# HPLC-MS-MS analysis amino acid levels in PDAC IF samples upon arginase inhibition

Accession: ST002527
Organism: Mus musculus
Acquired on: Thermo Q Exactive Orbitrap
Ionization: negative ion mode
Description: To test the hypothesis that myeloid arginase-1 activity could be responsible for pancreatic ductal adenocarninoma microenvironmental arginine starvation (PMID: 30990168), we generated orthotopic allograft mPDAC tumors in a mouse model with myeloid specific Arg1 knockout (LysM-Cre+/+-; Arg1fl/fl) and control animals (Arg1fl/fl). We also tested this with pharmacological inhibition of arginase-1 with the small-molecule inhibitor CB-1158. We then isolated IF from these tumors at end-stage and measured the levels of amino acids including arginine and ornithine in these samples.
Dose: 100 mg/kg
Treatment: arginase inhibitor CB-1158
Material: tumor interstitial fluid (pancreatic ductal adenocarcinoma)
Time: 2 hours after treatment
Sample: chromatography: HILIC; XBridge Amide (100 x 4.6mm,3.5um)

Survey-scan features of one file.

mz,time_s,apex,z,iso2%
156.9392,539,2.2e5,-,-
463.9179,539,1.6e5,-,-
89.0476,539,1.5e5,-,-
208.0174,539,1.4e5,-,-
299.9894,539,1.4e5,-,-
397.1740,539,1.3e5,-,-
327.0005,539,1.2e5,-,-
322.1040,539,1.1e5,-,-
137.0967,539,9.3e4,-,-
162.0790,539,8.5e4,-,-
361.0441,539,8.4e4,-,-
359.0282,539,8.3e4,-,-
495.1505,539,6.5e4,-,-
187.9968,539,6.1e4,-,-
278.0787,539,5.9e4,-,-
192.0040,539,5.8e4,-,-
159.9980,539,5.0e4,-,-
231.0214,539,4.5e4,-,-
138.1041,539,4.4e4,-,-
473.0367,541,6.1e5,-,-
261.0504,541,5.5e5,-,-
252.0394,541,4.0e5,-,-
157.0435,541,3.6e5,-,-
272.0654,541,2.8e5,-,-
263.0665,541,1.7e5,-,-
401.9740,541,1.4e5,-,-
397.9669,541,1.3e5,-,-
139.9760,541,1.3e5,-,-
370.0432,541,1.3e5,-,-
303.9965,541,1.3e5,-,-
424.9778,541,9.9e4,-,-
128.9597,541,9.1e4,-,-
356.9413,541,8.9e4,-,-
268.9470,541,8.9e4,-,-
289.9949,541,5.9e4,-,-
136.9418,541,5.2e4,-,-
134.9437,542,6.6e5,-,-
436.9069,542,2.5e5,-,-
186.0174,542,2.5e5,-,-
328.9009,542,2.3e5,-,-
